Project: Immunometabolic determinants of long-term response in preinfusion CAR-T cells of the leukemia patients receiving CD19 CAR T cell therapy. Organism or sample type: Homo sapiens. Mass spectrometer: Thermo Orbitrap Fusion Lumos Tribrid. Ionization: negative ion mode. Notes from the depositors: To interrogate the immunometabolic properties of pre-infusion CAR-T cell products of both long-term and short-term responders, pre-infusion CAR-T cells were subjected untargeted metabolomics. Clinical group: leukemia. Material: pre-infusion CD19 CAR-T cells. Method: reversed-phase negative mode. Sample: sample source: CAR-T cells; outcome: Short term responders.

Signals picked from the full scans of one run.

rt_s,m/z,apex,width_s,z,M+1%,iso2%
712,571.025,1.2e5,9,-,-,-
712,526.979,9.6e4,5,-,-,-
713,209.004,2.7e5,17,-,-,-
713,220.985,2.5e5,16,-,-,-
713,545.027,2.0e5,4,-,-,-
713,447.135,1.6e5,4,-,-,-
713,551.017,1.6e5,4,-,-,-
713,210.999,1.4e5,9,-,-,-
713,464.983,1.4e5,13,-,-,-
713,419.016,1.4e5,17,-,-,-
713,633.023,1.3e5,6,-,-,-
713,561.001,1.3e5,13,-,-,-
713,663.012,1.2e5,7,-,-,-
713,687.033,1.2e5,6,-,-,-
713,534.985,1.1e5,11,-,-,-
713,230.987,2.3e5,13,-,-,-
713,168.990,2.2e5,9,-,-,-
713,526.998,2.2e5,12,-,-,-
713,573.022,1.9e5,10,-,-,-
713,479.017,1.8e5,14,-,-,-
713,356.981,1.6e5,13,-,-,-
713,538.998,1.6e5,11,-,-,-
713,559.005,1.6e5,11,-,-,-
713,507.011,1.6e5,13,-,-,-
713,547.004,1.5e5,10,-,-,-
713,579.010,1.2e5,4,-,-,-
713,605.029,1.1e5,5,-,-,-
713,367.920,9.6e4,4,-,-,-
714,119.947,3.2e5,6,-,-,-
714,212.911,1.3e5,7,-,-,-
714,819.552,1.2e5,9,-,-,-
714,585.020,1.0e5,4,-,-,-
714,382.131,3.0e5,3,-,-,-
714,466.998,2.6e5,12,-,-,-
714,532.927,2.4e5,3,-,-,-
714,397.227,2.1e5,3,-,-,-
714,477.020,1.7e5,15,-,-,-
714,377.006,1.6e5,16,-,-,-
714,350.929,1.3e5,4,-,-,-
714,527.036,1.3e5,16,-,-,-
714,121.944,1.3e5,5,-,-,-
714,593.008,1.3e5,12,-,-,-
714,473.283,1.2e5,4,-,-,-
714,485.026,1.1e5,3,-,-,-
714,287.013,8.9e4,7,-,-,-
714,309.154,8.6e4,2,-,-,-
714,564.993,8.4e4,5,-,-,-
714,481.030,7.5e4,7,-,-,-
715,885.551,3.5e5,3,1,71,-
715,497.168,1.9e5,3,-,-,-
715,323.910,1.3e5,4,-,-,-
715,870.550,1.3e5,9,-,-,-
715,486.903,8.9e4,3,-,-,-
715,333.939,3.4e5,5,-,-,-
715,178.293,3.1e5,6,-,-,-
716,401.926,2.7e5,4,-,-,-
716,265.951,2.4e5,6,-,-,-
716,469.914,1.9e5,3,-,-,-
716,374.907,1.4e5,6,-,-,-
716,102.957,1.1e5,5,-,-,-
716,605.889,1.1e5,3,-,-,-
716,238.995,9.8e4,6,-,-,-
716,188.998,8.3e4,9,-,-,-
716,501.037,7.3e4,6,-,-,-
716,471.027,5.7e4,5,-,-,-
716,673.876,4.6e4,3,-,-,-
717,520.911,3.4e5,4,-,-,-
717,537.902,1.8e5,4,-,-,-
717,238.932,1.8e5,5,-,-,-
717,306.920,1.7e5,6,-,-,-
717,442.895,1.4e5,3,-,-,-
717,145.924,1.3e5,11,-,-,-
717,510.882,1.2e5,3,-,-,-
717,656.886,1.1e5,3,-,-,-
717,101.934,1.1e5,8,-,-,-
717,212.998,1.0e5,6,-,-,-
717,468.898,7.9e4,3,-,-,-
717,577.033,7.8e4,7,-,-,-
717,400.910,7.5e4,3,-,-,-
717,724.874,7.4e4,3,-,-,-
717,128.929,5.3e4,7,-,-,-
717,359.014,4.8e4,5,-,-,-
717,588.899,2.6e5,5,-,-,-
717,114.934,9.9e4,18,-,-,-
717,118.925,7.0e4,7,-,-,-
717,184.917,5.7e4,7,-,-,-
718,279.007,7.4e4,6,-,-,-
718,128.997,5.8e4,6,-,-,-
718,233.005,5.6e4,5,-,-,-
718,425.024,4.8e4,6,-,-,-
718,594.412,1.2e5,8,-,-,-
718,183.992,8.1e4,7,-,-,-
718,206.987,7.9e4,6,-,-,-
718,305.024,6.8e4,5,-,-,-
718,205.009,6.3e4,5,-,-,-
718,248.997,6.1e4,4,-,-,-
718,113.926,6.0e4,8,-,-,-
718,229.010,6.0e4,5,-,-,-
718,872.563,5.9e4,5,-,-,-
718,832.604,5.8e4,11,-,-,-
